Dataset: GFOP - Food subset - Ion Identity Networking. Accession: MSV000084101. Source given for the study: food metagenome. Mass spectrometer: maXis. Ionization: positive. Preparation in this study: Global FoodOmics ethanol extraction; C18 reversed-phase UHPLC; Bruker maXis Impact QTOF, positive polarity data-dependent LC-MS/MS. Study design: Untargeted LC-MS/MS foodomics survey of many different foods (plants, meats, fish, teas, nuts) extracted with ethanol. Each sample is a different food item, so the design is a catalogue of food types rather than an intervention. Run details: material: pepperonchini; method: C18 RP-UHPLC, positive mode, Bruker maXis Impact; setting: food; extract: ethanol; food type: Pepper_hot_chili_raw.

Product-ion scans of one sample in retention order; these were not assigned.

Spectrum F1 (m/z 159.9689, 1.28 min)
m/z;相対強度
115.0534;140
116.0546;34
117.0685;250
127.0516;48
128.0514;58
143.0716;534
144.0798;999
145.0851;56
155.0602;213

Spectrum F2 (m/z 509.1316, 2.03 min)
m/z;相対強度
97.0279;35
127.0388;70
145.0499;51
147.0446;416
163.0402;224
164.0414;77
165.0535;115
181.0488;71
192.0370;116
219.0174;54
237.0277;82
239.0215;46
257.0348;63
281.0366;54
365.0553;999
366.0571;205
383.0659;365
384.0708;88

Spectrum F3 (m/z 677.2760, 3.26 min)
m/z;相対強度
176.0553;96
242.0661;572
243.0682;85
259.0932;220
324.1436;46
365.1394;42
365.2081;57
376.1783;52
393.2005;66
394.1889;150
395.1911;39
411.2133;963
412.2150;202
429.2238;999
430.2281;238
431.2307;46
659.2616;46
677.2766;640

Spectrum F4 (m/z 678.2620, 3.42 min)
m/z;相対強度
224.0536;28
242.0663;362
243.0703;47
260.0769;432
261.0807;31
348.1814;96
366.1923;132
384.2015;132
394.1885;127
395.1906;30
402.2195;40
412.1970;999
413.2018;236
414.2067;33
430.2084;652
431.2133;166
660.2565;36
678.2641;259

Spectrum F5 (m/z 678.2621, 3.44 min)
m/z;相対強度
127.0398;51
176.0559;82
224.0550;50
242.0660;492
243.0700;52
259.1301;51
260.0771;658
261.0810;77
348.1833;95
366.1917;143
384.1999;117
394.1856;158
412.1974;999
413.2008;285
430.2072;779
431.2095;150
660.2468;62
678.2586;250

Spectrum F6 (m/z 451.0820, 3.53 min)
m/z;相対強度
287.0552;54
299.0548;853
300.0576;176
311.0540;79
325.0713;113
329.0667;999
330.0716;182
339.0882;203
340.0925;57
353.0663;356
354.0701;54
365.0655;184
367.0817;77
377.0661;119
383.0766;94
395.0771;203
396.0784;59
413.0881;163

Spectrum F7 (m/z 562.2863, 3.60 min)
m/z;相対強度
177.0528;93
215.1373;84
224.1653;98
230.1007;430
231.1047;98
236.2016;529
296.2224;999
297.2271;195
314.2337;391
315.2388;93
336.2179;95
354.2303;79
382.2295;174
383.2271;84
400.2343;276
409.0918;130
427.1066;110
562.2844;352

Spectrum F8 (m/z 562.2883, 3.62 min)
m/z;相対強度
296.2234;341
307.0605;247
325.0720;655
337.0703;515
349.0705;266
355.0832;352
379.0811;999
391.0809;257
397.0911;406
409.0936;411
421.0920;310
427.1024;331
439.1020;241
445.1001;261
457.1075;283
469.1155;307
511.1248;349
529.1367;312

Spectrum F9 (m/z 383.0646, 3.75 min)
m/z;相対強度
137.0963;102
147.0443;183
165.0897;43
219.0183;55
223.0947;999
224.1034;51
237.0283;48
285.0425;37
302.0430;49
317.0657;676
318.0678;61

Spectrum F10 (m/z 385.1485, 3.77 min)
m/z;相対強度
147.0415;40
223.0946;999
224.0969;101
232.1016;22
302.0369;33
317.0648;154
318.0730;28
385.1469;300

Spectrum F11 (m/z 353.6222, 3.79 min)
m/z;相対強度
84.0822;111
135.0412;27
144.1008;66
153.0164;22
287.0559;999
288.0583;149
289.0643;37

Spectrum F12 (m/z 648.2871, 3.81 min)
m/z;相対強度
127.0376;71
212.0935;61
230.1029;999
231.1064;112
287.0616;65
310.1602;48
318.2068;130
336.2171;126
337.1040;262
354.2297;163
364.2121;96
372.2418;56
382.2244;959
383.2254;219
400.2355;718
401.2375;204
630.2802;46
648.2830;271

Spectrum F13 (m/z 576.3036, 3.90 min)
m/z;相対強度
109.1015;43
207.0664;58
238.1812;103
244.1183;296
250.2177;351
287.0557;999
288.0581;42
292.2319;56
310.2390;736
311.2429;128
328.2503;320
329.2562;78
368.2470;52
386.2513;45
396.2375;134
414.2474;189
415.2548;65
576.3051;275

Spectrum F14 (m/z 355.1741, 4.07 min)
m/z;相対強度
205.0506;73
236.0913;75
237.0180;31
287.0532;194
288.0573;35
355.1742;999

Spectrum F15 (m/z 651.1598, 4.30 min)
m/z;相対強度
135.1180;41
251.0959;48
269.1052;49
271.0616;999
272.0659;173
293.1072;36
337.1100;31
371.1407;84
372.1433;36
389.1510;219
390.1561;96
413.1490;66
414.1540;38
431.1630;116
432.1605;64
457.1433;56
458.1431;56
651.1584;34

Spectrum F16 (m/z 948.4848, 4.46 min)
m/z;相対強度
84.0818;46
121.1017;15
144.1029;48
189.1646;18
288.1456;26
306.1556;37
450.1986;87
451.2029;20
466.1946;71
467.1985;18
468.2103;559
469.2129;116
470.2161;23
527.2486;36
786.4319;109
787.4341;41
788.4387;14
948.4848;999

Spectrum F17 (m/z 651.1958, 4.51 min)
m/z;相対強度
287.0569;999
288.0600;213
289.0612;24
337.1053;134
338.1063;20

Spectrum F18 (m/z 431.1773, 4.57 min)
m/z;相対強度
97.0269;58
121.1012;85
147.1188;69
158.9965;89
177.0077;74
189.0067;73
189.1673;65
200.0415;53
201.0086;138
219.0191;280
237.0297;678
238.0349;60
255.0379;103
261.0297;240
279.0398;999
280.0458;85
321.0515;73
375.1859;88

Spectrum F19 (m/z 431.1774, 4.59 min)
m/z;相対強度
85.0285;60
121.1024;104
135.1201;59
158.9981;98
170.9993;64
177.0084;113
191.0379;80
200.0445;92
201.0113;136
213.0066;84
219.0178;506
237.0298;862
255.0407;158
261.0294;233
279.0392;999
280.0436;72
297.0531;82
321.0539;96

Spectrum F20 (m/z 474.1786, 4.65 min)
m/z;相対強度
107.0859;36
121.1012;60
159.1169;40
177.0067;50
189.1670;66
201.0082;92
219.0183;234
237.0297;303
238.0335;40
255.0389;59
261.0299;188
279.0400;999
280.0429;92
281.0413;48
297.0511;47
321.0518;127
335.0658;44
389.0414;91

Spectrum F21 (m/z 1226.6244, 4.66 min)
m/z;相対強度
84.0815;33
129.0552;38
144.1026;28
145.0500;21
147.0659;33
306.1553;28
324.1340;15
450.2007;107
451.2018;31
466.1957;75
467.1952;17
468.2103;707
469.2141;150
470.2171;26
614.2702;24
756.4586;26
1226.6252;999

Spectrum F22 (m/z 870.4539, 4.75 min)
m/z;相対強度
124.1126;856
125.1153;67
127.0391;45
145.0498;29
189.1653;30
238.1458;55
255.2124;28
283.2078;72
288.1462;58
374.2710;41
424.3239;36
442.3346;999
443.3387;302
444.3481;130
445.2604;48
460.3455;282
461.3499;87
870.4540;985

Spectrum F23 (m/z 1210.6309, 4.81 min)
m/z;相対強度
84.0815;30
85.0287;15
129.0555;41
144.1022;34
147.0660;33
271.2446;18
306.1559;30
450.1999;117
451.2046;21
466.1950;80
467.1970;17
468.2104;737
469.2143;150
470.2168;31
614.2668;25
1064.5747;23
1210.6311;999

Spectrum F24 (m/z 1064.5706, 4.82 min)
m/z;相対強度
84.0819;18
85.0292;24
129.0559;55
144.1022;14
145.0503;36
147.0666;56
161.1341;15
288.1481;39
304.1406;74
306.1574;382
307.1597;59
309.1228;14
468.2132;37
576.3995;18
594.4056;42
595.4069;17
918.5129;30
1064.5715;999

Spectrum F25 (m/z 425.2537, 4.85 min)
m/z;相対強度
70.0666;68
120.0819;371
121.0819;57
136.0770;132
141.1034;163
146.0620;75
147.0445;68
148.0743;59
165.0544;77
169.0998;137
172.1135;53
182.0843;66
217.1374;93
231.1507;51
243.1146;103
259.1452;123
340.1692;96
425.2536;999

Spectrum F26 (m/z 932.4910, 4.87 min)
m/z;相対強度
84.0819;69
121.1023;32
144.1036;61
145.0509;29
149.1341;45
288.1477;37
303.2330;54
306.1567;73
450.2000;131
451.2061;34
466.1944;93
468.2111;764
469.2141;157
470.2152;27
630.2624;31
770.4368;244
771.4413;103
932.4908;999

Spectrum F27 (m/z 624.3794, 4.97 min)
m/z;相対強度
84.0814;33
121.1016;25
144.1032;40
304.1416;71
306.1569;193
307.1612;30
393.9744;20
477.9918;37
540.0098;95
558.0209;38
622.0335;999
624.3785;177

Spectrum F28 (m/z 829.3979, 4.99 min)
m/z;相対強度
120.0814;40
146.0610;66
250.1570;999
251.1600;148
293.1302;57
309.1263;24
310.1937;111
311.1980;26
312.2094;45
338.1891;147
339.1926;34
356.1999;142
357.2029;34
474.2062;64
723.3550;72
724.3587;32
811.3865;24
829.3983;397

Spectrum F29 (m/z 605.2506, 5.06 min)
m/z;相対強度
85.0299;53
129.0547;93
219.0178;90
237.0302;183
261.0302;199
271.2433;69
279.0409;999
280.0437;80
297.0525;46
321.0515;264
322.0568;39
335.0675;131
347.0320;67
389.0425;231
390.0433;36
407.0531;72
467.0750;107
489.2576;109

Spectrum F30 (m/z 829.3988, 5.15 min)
m/z;相対強度
120.0811;42
137.0722;37
146.0603;65
222.1609;35
250.1573;999
251.1605;156
293.1307;62
310.1933;81
312.2094;89
338.1897;170
339.1925;36
356.2000;142
429.1847;40
474.2047;63
723.3572;127
724.3575;59
811.3881;43
829.3989;721

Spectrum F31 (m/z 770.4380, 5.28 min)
m/z;相対強度
81.0709;31
84.0811;111
121.1027;62
127.0400;31
135.1171;39
144.1033;174
145.0466;31
149.1343;57
177.0572;66
246.1384;39
303.2375;40
306.1570;106
450.1981;154
466.1960;109
468.2128;999
469.2161;257
470.2163;35
770.4362;697

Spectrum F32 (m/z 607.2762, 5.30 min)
m/z;相対強度
243.0468;50
245.0647;133
287.0387;316
288.0447;51
289.0553;999
290.0571;88
341.2077;22
359.2221;22
563.2849;21
607.2766;365

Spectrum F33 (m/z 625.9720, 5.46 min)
m/z;相対強度
279.0405;24
477.0017;26
477.9857;27
478.9942;30
540.0073;44
541.0104;78
559.0216;31
622.0303;196
623.0333;999
624.0350;156

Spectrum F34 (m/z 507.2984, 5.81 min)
m/z;相対強度
95.0857;39
109.1024;40
133.1007;26
135.0423;37
135.1147;40
145.0282;38
161.1314;21
163.0391;999
164.0435;98
165.0445;23
181.0501;130
217.1957;23
235.2079;33
327.2557;182
328.2573;36

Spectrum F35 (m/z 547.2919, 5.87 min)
m/z;相対強度
203.0360;40
367.1978;34
367.2492;633
368.2487;128
547.2892;999

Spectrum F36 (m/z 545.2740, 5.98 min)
m/z;相対強度
365.2305;78
367.2543;27
381.2249;671
382.2337;171
383.2344;28
545.2741;999

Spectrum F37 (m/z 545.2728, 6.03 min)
m/z;相対強度
365.2326;245
366.2388;50
381.2262;428
382.2293;79
383.2303;19
545.2747;999

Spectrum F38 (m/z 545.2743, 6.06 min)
m/z;相対強度
365.2318;484
366.2372;90
381.2241;220
382.2292;53
545.2735;999

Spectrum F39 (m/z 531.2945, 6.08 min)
m/z;相対強度
327.1859;16
367.2471;614
368.2495;132
369.2526;16
531.2939;999

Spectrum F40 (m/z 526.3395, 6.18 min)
m/z;相対強度
109.1027;86
121.0993;43
135.1159;50
137.1350;62
147.0443;553
147.1191;53
148.0461;83
165.0560;71
165.1302;43
217.1951;77
235.2075;131
309.2408;85
327.2547;679
328.2592;95
367.1927;69
367.2474;999
473.2905;46
491.3037;61

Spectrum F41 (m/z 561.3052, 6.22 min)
m/z;相対強度
217.0480;96
367.2469;699
368.2481;122
559.2814;39
561.3054;999

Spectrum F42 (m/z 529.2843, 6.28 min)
m/z;相対強度
147.0425;50
365.1694;31
365.2317;541
366.2344;138
367.2439;99
411.2701;39
455.2712;30
529.2864;999

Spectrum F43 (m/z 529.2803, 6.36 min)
m/z;相対強度
187.0380;12
365.2318;591
366.2360;130
367.2392;20
529.2787;999

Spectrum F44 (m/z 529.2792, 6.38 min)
m/z;相対強度
365.2309;612
366.2347;147
367.2391;13
529.2805;999

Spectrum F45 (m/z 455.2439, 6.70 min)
m/z;相対強度
187.0340;43
291.1948;343
292.1974;91
455.2461;999

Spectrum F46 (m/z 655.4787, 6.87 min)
m/z;相対強度
311.2206;70
338.1066;40
367.2492;185
655.4767;999

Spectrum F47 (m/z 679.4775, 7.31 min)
m/z;相対強度
335.2188;241
336.2060;52
337.1084;142
365.1400;164
365.2701;79
366.1408;84
367.2517;186
368.2478;48
677.4667;68
679.4810;999

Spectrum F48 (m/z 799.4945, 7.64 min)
m/z;相対強度
147.0441;31
184.0704;23
325.2395;26
347.2242;28
367.2460;21
455.2404;88
456.2478;34
511.2704;50
512.2710;17
635.4517;168
636.4596;43
637.4730;26
659.6016;45
799.5007;999

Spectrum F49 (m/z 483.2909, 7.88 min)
m/z;相対強度
147.0471;50
319.2245;72
327.1893;55
483.2918;999

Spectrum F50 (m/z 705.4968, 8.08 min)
m/z;相対強度
89.0587;184
133.0857;694
147.0443;999
151.1112;213
177.1118;314
184.0770;236
217.1962;500
235.2054;679
236.2165;190
253.2168;276
469.4055;257
487.4181;180
503.3100;297
505.4268;276
705.4894;355

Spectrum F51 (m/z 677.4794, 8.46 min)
m/z;相対強度
184.0746;217
675.4459;25
677.4823;999

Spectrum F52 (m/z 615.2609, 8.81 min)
m/z;相対強度
109.1027;24
229.1432;25
263.2369;22
491.3751;288
492.3768;54
510.2065;28
539.2422;999
540.2466;417
541.2470;56
615.2609;33

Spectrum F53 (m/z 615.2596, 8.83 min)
m/z;相対強度
109.1008;55
155.1060;32
173.1176;32
263.2378;34
491.3742;364
492.3737;77
493.3971;25
510.2095;21
519.4041;40
520.4019;22
539.1486;25
539.2434;999
540.2448;363
541.2441;62
612.4112;36
612.9149;29
615.2589;28

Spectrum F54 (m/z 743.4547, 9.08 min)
m/z;相対強度
123.0456;118
183.0408;100
184.0738;108
189.1630;116
217.1588;184
235.1705;183
263.1652;999
264.1681;193
281.1752;227
337.2013;208
337.2778;269
599.4331;440
599.4958;157
600.4356;272
601.5188;93
617.4458;497
618.4494;233
743.4615;95

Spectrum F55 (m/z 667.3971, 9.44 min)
m/z;相対強度
95.0871;35
148.9981;283
167.0091;26
287.0579;46
387.1469;33
406.1761;22
467.2550;52
485.2714;33
519.4052;110
520.4080;47
521.4171;42
541.3890;999
542.3892;454
543.3937;109
544.4006;31
559.4011;111
560.4069;57
667.3958;692

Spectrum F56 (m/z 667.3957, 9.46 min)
m/z;相対強度
123.1166;24
147.1205;25
148.9980;273
287.0565;32
387.1577;58
388.1559;20
467.2574;59
519.4091;113
520.4087;53
521.4220;36
541.3887;999
542.3924;361
543.3910;92
544.3959;23
559.3977;69
560.4034;41
667.3981;687

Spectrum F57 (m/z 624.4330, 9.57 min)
m/z;相対強度
475.9949;24
477.9901;37
497.4214;103
498.4237;32
540.0068;102
558.0169;37
622.0298;999

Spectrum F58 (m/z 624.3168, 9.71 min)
m/z;相対強度
461.2338;20
561.2880;231
562.2908;96
593.2784;35
621.3091;999
622.0288;57
622.3122;503

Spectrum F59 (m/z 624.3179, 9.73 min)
m/z;相対強度
461.2345;21
561.2881;234
562.2911;103
593.2787;36
621.3091;999
622.0303;162
622.3124;497

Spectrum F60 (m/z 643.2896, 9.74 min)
m/z;相対強度
95.0839;53
148.9960;132
497.4254;56
515.3707;59
519.4074;421
520.4137;80
640.4135;203
640.9053;169
641.4074;114
643.2919;999
